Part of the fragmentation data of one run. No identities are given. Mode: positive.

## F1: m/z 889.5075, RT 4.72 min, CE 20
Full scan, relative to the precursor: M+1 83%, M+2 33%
strong (>30%): 555.226 556.217 614.242 615.245 616.238
medium (5-30%): 481.193 514.201 541.225 548.259 555.192 556.243 557.243 583.226 584.220 585.237 587.261 609.281 616.265 617.223
weak (<5%): 341.249 481.158 482.187 510.196 510.222 514.802 536.288 541.197 555.158 573.358 584.197 588.195 589.238 593.231 614.155 616.400 761.172

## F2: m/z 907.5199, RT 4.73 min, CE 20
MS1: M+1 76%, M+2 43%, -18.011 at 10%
strong (>30%): 569.199 570.204 628.212 629.219 630.224
medium (5-30%): 541.204 542.216 571.198 601.232 631.223 879.522 880.531 907.518
weak (<5%): 495.159 496.154 542.184 543.207 596.164 597.186 597.217 598.190 600.216 602.222 603.248 609.279 613.229 629.146 819.514 820.494 821.515 880.496 881.517 881.559 887.559 888.557

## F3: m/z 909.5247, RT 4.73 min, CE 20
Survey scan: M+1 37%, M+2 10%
strong (>30%): 569.203 570.203 571.200 629.217 630.222 631.220
medium (5-30%): 541.208 542.208 543.200 572.201 601.215 602.220 613.223 628.215 632.228 820.485 820.515 880.518 881.521 907.516 909.524
weak (<5%): 467.167 496.172 497.168 543.221 544.215 597.212 598.215 600.216 601.247 603.204 603.234 614.226 633.234 821.508 891.554

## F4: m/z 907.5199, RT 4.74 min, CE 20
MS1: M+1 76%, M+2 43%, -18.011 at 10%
strong (>30%): 569.201 570.205 628.209 629.220 630.224
medium (5-30%): 541.207 542.211 571.204 600.219 601.228 602.234 631.224 879.521 880.538 907.517
weak (<5%): 289.982 495.157 496.167 543.213 571.179 572.213 597.191 598.193 602.207 603.221 613.235 632.223 819.502 820.497 820.531 821.505 880.497 881.527 887.562 888.563 891.518

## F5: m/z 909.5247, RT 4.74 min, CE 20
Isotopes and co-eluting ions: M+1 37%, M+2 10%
strong (>30%): 569.202 570.206 571.207 629.221 630.225 631.224
medium (5-30%): 541.208 542.194 542.218 543.214 571.186 572.206 598.191 600.219 601.226 602.231 613.226 628.215 632.223 819.509 820.505 880.537 881.537 907.519 909.522
weak (<5%): 495.167 496.161 496.181 497.160 543.186 544.200 573.193 603.220 821.500 879.503 882.555

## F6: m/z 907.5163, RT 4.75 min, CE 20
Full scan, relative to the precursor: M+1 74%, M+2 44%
strong (>30%): 569.200 570.203 628.213 629.220 630.222
medium (5-30%): 541.207 542.210 571.203 601.237 602.225 631.221 907.517
weak (<5%): 495.167 496.171 543.209 570.132 597.187 598.195 600.218 601.210 603.231 603.722 613.229 629.147 758.223 819.492 820.500 821.503 879.512 879.546 880.501 880.535 881.525 888.559

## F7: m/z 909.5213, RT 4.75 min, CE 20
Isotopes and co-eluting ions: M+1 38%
strong (>30%): 569.201 570.204 571.205 629.219 630.223 631.221
medium (5-30%): 541.207 542.212 543.203 572.202 601.225 602.224 613.229 628.211 632.226 820.495 879.524 880.496 880.536 907.499 909.523
weak (<5%): 495.166 496.170 542.191 543.221 544.203 573.228 600.205 600.231 603.230 629.383 819.509 820.539 821.514 881.514 907.545

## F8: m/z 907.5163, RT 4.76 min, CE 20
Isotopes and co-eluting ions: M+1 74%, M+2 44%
strong (>30%): 569.200 570.205 628.213 629.220 630.221
medium (5-30%): 541.206 542.205 571.203 600.219 601.225 631.218 819.498 879.517 907.516
weak (<5%): 495.155 495.178 496.170 497.166 542.230 543.207 570.158 571.263 572.211 575.428 597.205 602.211 602.236 603.226 613.222 632.218 820.511 820.542 821.504 880.498 880.532 881.525

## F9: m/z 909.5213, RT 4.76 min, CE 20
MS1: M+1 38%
strong (>30%): 569.203 570.202 571.201 628.215 629.217 630.222 631.224
medium (5-30%): 541.211 542.210 543.202 572.192 572.223 601.223 602.229 632.224 880.532 907.525 909.517
weak (<5%): 495.162 495.181 496.166 597.204 600.222 603.225 613.218 614.231 632.253 633.242 819.494 820.493 820.528 821.517 879.528 880.492 881.531 882.507

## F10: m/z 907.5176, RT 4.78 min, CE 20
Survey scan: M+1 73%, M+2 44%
strong (>30%): 569.204 570.203 628.215 629.221 630.223
medium (5-30%): 541.210 542.209 571.193 571.216 600.218 601.227 631.219 879.518 880.527 907.524
weak (<5%): 495.175 513.214 543.198 572.212 597.202 598.196 599.217 602.226 603.230 613.224 631.252 819.457 819.502 820.497 821.506 881.522 881.570 887.561

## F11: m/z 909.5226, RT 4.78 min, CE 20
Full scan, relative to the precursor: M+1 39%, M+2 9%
strong (>30%): 569.203 570.204 571.206 628.210 629.219 630.222 631.219
medium (5-30%): 541.204 541.229 542.207 543.198 572.198 590.269 601.214 601.240 602.241 632.226 880.544 907.497 907.540 909.525
weak (<5%): 496.168 497.172 543.232 544.215 597.182 602.217 603.225 613.224 614.238 819.505 820.494 820.523 879.509 881.489 881.547

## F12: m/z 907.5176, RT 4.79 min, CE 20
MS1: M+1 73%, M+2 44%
strong (>30%): 569.205 570.204 628.216 629.222 630.224
medium (5-30%): 541.190 541.214 542.216 571.204 600.220 601.199 601.236 602.221 613.217 631.229 820.506 879.531 907.518
weak (<5%): 439.761 495.176 496.180 527.215 543.216 597.180 598.175 602.250 631.189 819.494 819.529 821.504 857.513 880.529 880.567 881.539 887.562 888.572

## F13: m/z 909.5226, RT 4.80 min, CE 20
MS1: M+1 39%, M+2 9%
strong (>30%): 569.207 570.205 571.206 628.216 629.222 630.224 631.234
medium (5-30%): 541.209 542.211 543.190 543.217 554.204 572.212 601.209 601.241 602.222 604.227 613.220 631.201 632.225 821.490 880.537 881.506 907.512 909.524
weak (<5%): 390.113 497.174 553.193 597.191 598.197 598.383 600.218 603.220 614.229 819.497 879.509

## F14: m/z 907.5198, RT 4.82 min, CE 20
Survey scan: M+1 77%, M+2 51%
strong (>30%): 569.200 570.207 628.217 629.221 630.228
medium (5-30%): 542.197 565.970 571.198 597.195 600.207 601.228 631.226 819.525 879.520 907.510
weak (<5%): 167.167 385.664 430.488 495.151 495.185 496.172 541.187 541.219 543.195 571.232 572.209 596.184 597.165 598.191 602.231 610.272 631.192 636.603 820.463 821.482 880.509

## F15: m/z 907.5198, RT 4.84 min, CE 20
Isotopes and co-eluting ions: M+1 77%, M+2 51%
strong (>30%): 569.212 570.203 628.221 629.227 630.211 630.241
medium (5-30%): 541.213 569.172 571.197 597.209 598.196 601.178 601.222 609.244 629.196 631.231 819.530 820.508 875.450 879.521 907.530
weak (<5%): 460.307 495.166 512.223 541.187 542.223 569.985 573.247 597.170 599.185 613.221 629.070 655.621 787.550 888.511 888.589

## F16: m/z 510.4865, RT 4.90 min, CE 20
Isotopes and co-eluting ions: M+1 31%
strong (>30%): 132.104
medium (5-30%): 109.105 132.081 133.103 133.112 433.087 465.475
weak (<5%): 121.051 132.047 269.262 400.163

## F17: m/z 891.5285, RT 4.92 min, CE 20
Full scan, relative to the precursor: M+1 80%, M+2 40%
strong (>30%): 555.224 556.223 614.235 615.240 616.247 891.524
medium (5-30%): 481.192 557.219 583.219 584.223 587.230 617.250 618.243
weak (<5%): 482.185 483.190 537.191 539.238 540.226 542.218 554.183 555.149 555.696 556.322 557.252 558.224 582.212 582.312 585.220 586.211 617.352 831.498 832.492

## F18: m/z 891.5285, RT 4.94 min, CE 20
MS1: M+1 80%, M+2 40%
strong (>30%): 555.225 556.225 614.236 615.243 616.245 891.525
medium (5-30%): 481.188 557.227 583.217 584.228 617.219 617.252
weak (<5%): 482.164 482.192 528.219 539.225 544.465 554.226 557.115 558.236 582.207 582.238 585.218 586.199 588.253 589.256 615.101 615.146 618.235 831.531 832.495

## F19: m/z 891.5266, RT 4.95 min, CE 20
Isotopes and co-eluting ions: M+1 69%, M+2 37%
strong (>30%): 555.223 556.225 614.237 615.242 616.246 891.525
medium (5-30%): 481.191 557.224 583.218 584.228 617.243
weak (<5%): 455.204 482.188 483.196 540.231 555.128 556.154 582.202 584.198 585.219 587.255 588.249 611.045 615.420 618.251 831.500 832.516

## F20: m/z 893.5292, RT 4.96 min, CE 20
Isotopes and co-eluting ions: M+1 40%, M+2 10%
strong (>30%): 555.221 556.226 557.226 615.243 616.246 617.242
medium (5-30%): 558.226 583.217 584.211 584.237 585.220 614.242 618.242 891.519 893.536
weak (<5%): 455.212 467.178 481.191 482.201 483.192 539.234 540.231 542.199 555.151 559.234 582.201 586.223 587.217 588.251 603.315 614.208 619.247 860.496 861.476 863.664 891.563

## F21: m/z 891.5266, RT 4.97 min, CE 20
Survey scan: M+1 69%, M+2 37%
strong (>30%): 555.225 556.227 614.233 615.246 616.243 891.524
medium (5-30%): 481.186 557.226 583.198 583.226 584.224 585.212 617.240
weak (<5%): 482.183 483.184 483.200 539.226 540.234 541.229 556.426 558.225 558.247 582.184 582.209 584.187 586.227 587.214 587.260 588.256 615.170 804.514 831.521 832.520

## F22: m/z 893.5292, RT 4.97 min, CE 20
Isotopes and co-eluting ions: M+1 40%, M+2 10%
strong (>30%): 555.222 556.228 557.226 615.245 616.242 617.244
medium (5-30%): 483.182 557.193 558.225 583.215 584.210 584.236 585.217 614.234 614.257 618.251 891.527 893.529
weak (<5%): 481.178 481.196 482.200 484.189 494.179 498.215 540.216 555.164 556.149 585.242 586.218 587.249 588.203 755.642 831.504 832.500 832.539 834.493

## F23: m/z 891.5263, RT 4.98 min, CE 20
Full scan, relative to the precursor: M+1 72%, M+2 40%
strong (>30%): 555.223 556.227 614.234 615.242 616.247 891.522
medium (5-30%): 481.190 557.224 583.216 584.225 617.247 812.599 831.508
weak (<5%): 378.170 481.168 482.186 483.189 539.252 555.117 558.244 582.209 585.209 587.252 615.155 616.174 618.256 627.374 759.623 803.518 832.509

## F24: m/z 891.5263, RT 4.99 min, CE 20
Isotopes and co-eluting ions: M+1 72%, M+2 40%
strong (>30%): 555.224 556.224 614.238 615.245 616.246 891.532
medium (5-30%): 481.194 557.222 557.244 583.219 584.223 617.245
weak (<5%): 510.015 514.229 539.237 555.136 555.291 557.290 558.213 558.247 582.210 584.199 585.194 585.226 587.241 604.499 803.527 889.578

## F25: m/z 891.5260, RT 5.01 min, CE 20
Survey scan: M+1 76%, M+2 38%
strong (>30%): 555.228 556.224 614.236 615.247 616.244 891.524
medium (5-30%): 481.171 481.200 482.192 557.212 557.238 583.208 583.238 584.220 617.242
weak (<5%): 427.224 441.189 481.219 484.207 527.223 542.200 542.231 558.252 578.756 582.227 585.214 587.249 588.197 612.252 614.185 614.281 616.175 616.293 617.143 617.282 831.484

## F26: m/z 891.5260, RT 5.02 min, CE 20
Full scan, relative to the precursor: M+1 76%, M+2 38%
strong (>30%): 555.228 556.229 614.250 615.241 616.243 891.524
medium (5-30%): 481.178 481.202 556.201 557.215 557.234 583.224 584.233 613.202 614.222 617.215 617.272 618.236
weak (<5%): 482.217 483.181 484.211 484.695 521.113 539.196 555.164 584.148 584.203 585.160 585.223 587.267 602.509 613.239 616.471 625.639 668.590 833.548

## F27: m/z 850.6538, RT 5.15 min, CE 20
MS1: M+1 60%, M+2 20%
strong (>30%): 107.084 121.107 135.121 137.131 171.123 247.153 277.223 347.264 369.241 387.252 393.354 405.247 405.274
medium (5-30%): 109.104 121.100 133.103 159.117 162.138 163.144 173.133 201.157 209.135 213.158 221.113 241.210 257.183 259.226 303.233 317.251 327.238 352.245 388.259 394.365 406.259 423.266 424.282

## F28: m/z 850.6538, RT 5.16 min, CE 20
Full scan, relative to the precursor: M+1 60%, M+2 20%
strong (>30%): 135.117 137.134 171.113 173.131 185.139 277.222 303.229 369.246 387.257 393.335 405.237 405.254 405.275 412.372 423.281 850.662
medium (5-30%): 123.115 131.087 147.122 157.107 159.124 161.131 187.144 255.204 261.223 275.199 289.207 309.270 319.224 345.249 379.248 388.247 393.351 406.209 406.262 423.262

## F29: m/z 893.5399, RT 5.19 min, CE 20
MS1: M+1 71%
strong (>30%): 555.224 556.225 614.237 615.242 616.245 893.543
medium (5-30%): 557.226 583.220 584.221 617.244
weak (<5%): 481.186 482.192 483.204 485.202 498.233 540.234 558.227 582.215 585.198 585.227 586.195 586.229 587.233 587.263 615.172 618.266 833.518 834.526

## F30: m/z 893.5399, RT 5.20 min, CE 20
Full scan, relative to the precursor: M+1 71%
strong (>30%): 555.225 556.228 614.237 615.245 616.246 893.543
medium (5-30%): 557.226 583.219 584.222 585.220 617.246
weak (<5%): 481.188 482.198 539.227 540.232 558.221 558.245 582.207 586.219 587.239 587.264 615.177 618.249 833.520 834.522

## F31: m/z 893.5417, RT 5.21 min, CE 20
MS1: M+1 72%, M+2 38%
strong (>30%): 555.223 556.226 614.237 615.244 616.245 893.542
medium (5-30%): 557.225 583.217 584.222 585.221 617.245
weak (<5%): 481.190 482.193 483.197 539.227 540.231 555.151 558.225 582.216 586.214 587.253 588.248 618.245 833.515 834.531

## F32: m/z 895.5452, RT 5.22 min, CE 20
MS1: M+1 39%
strong (>30%): 555.224 556.226 557.225 615.244 616.247 617.245 895.547
medium (5-30%): 558.227 583.218 584.222 585.219 614.238 618.245 893.542
weak (<5%): 455.209 481.189 482.191 483.196 539.230 540.235 541.227 555.162 556.165 559.232 582.212 586.199 586.224 587.217 587.256 588.254 589.260 619.255 833.518 834.513 834.550 835.528

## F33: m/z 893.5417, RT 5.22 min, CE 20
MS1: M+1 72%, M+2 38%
strong (>30%): 555.224 556.226 614.237 615.244 616.245 893.542
medium (5-30%): 557.226 583.219 584.221 585.218 617.245
weak (<5%): 481.187 482.174 482.196 483.196 539.231 558.228 582.212 586.212 587.257 588.249 615.160 618.251 833.516 833.546 834.524 835.525

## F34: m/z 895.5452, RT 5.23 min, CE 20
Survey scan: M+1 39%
strong (>30%): 555.224 556.226 557.225 615.243 616.246 617.244 895.546
medium (5-30%): 558.226 583.219 584.222 585.222 614.235 618.246 893.543
weak (<5%): 455.213 481.190 482.190 483.192 484.202 539.220 540.230 541.235 559.233 582.220 586.187 586.215 587.220 587.254 588.252 589.252 619.250 834.519 835.529 836.521

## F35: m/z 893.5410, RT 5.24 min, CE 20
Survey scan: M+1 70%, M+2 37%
strong (>30%): 555.223 556.226 614.237 615.243 616.245 893.542
medium (5-30%): 557.226 583.219 584.221 585.221 617.245
weak (<5%): 481.187 482.191 539.229 558.228 582.209 586.216 587.251 618.248 833.521 834.526 835.524

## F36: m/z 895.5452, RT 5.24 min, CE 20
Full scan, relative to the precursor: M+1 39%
strong (>30%): 555.223 556.226 557.226 615.242 616.245 617.245 895.545
medium (5-30%): 482.191 558.227 583.218 584.221 585.222 614.237 618.247 893.539
weak (<5%): 455.208 456.212 481.190 483.193 484.192 539.220 540.228 559.225 582.210 586.220 587.210 587.244 588.259 619.246 833.518 834.524 835.530

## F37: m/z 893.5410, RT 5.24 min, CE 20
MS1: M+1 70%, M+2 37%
strong (>30%): 555.224 556.228 614.237 615.244 616.246 893.542
medium (5-30%): 557.227 583.220 584.224 585.222 617.245
weak (<5%): 481.187 482.194 483.199 539.227 540.231 555.148 558.229 582.211 587.249 618.247 833.523 834.523 835.526

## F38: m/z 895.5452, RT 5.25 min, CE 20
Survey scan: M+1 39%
strong (>30%): 555.225 556.227 557.226 615.244 616.246 617.246 895.547
medium (5-30%): 482.194 558.228 583.219 584.223 585.221 614.238 618.247 893.544
weak (<5%): 455.209 481.189 483.177 483.197 484.197 539.231 540.228 559.229 582.209 586.220 587.225 587.255 588.254 589.251 619.251 834.528 835.526

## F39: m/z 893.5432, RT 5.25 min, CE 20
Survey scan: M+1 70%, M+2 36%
strong (>30%): 555.225 556.228 614.237 615.244 616.246 893.542
medium (5-30%): 557.226 583.219 584.222 585.223 617.246
weak (<5%): 481.188 482.191 483.192 539.227 540.228 555.157 558.228 582.212 586.218 587.253 588.258 618.247 833.522 834.514 835.521

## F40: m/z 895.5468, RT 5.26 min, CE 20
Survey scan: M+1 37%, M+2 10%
strong (>30%): 555.223 556.227 557.225 615.243 616.245 617.245 895.547
medium (5-30%): 558.228 583.216 584.221 585.221 586.220 614.239 618.247 893.543
weak (<5%): 455.200 481.189 482.192 483.195 484.198 539.227 540.232 556.157 559.220 582.218 587.255 588.251 589.254 619.252 834.524 835.529

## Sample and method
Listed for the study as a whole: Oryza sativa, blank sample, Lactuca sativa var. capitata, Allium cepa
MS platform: Waters Xevo G2 Q-Tof
Sample: organism: Cucumis sativus; growth med: soil (promix and vermiculite); cultivar: Syakitto
Project: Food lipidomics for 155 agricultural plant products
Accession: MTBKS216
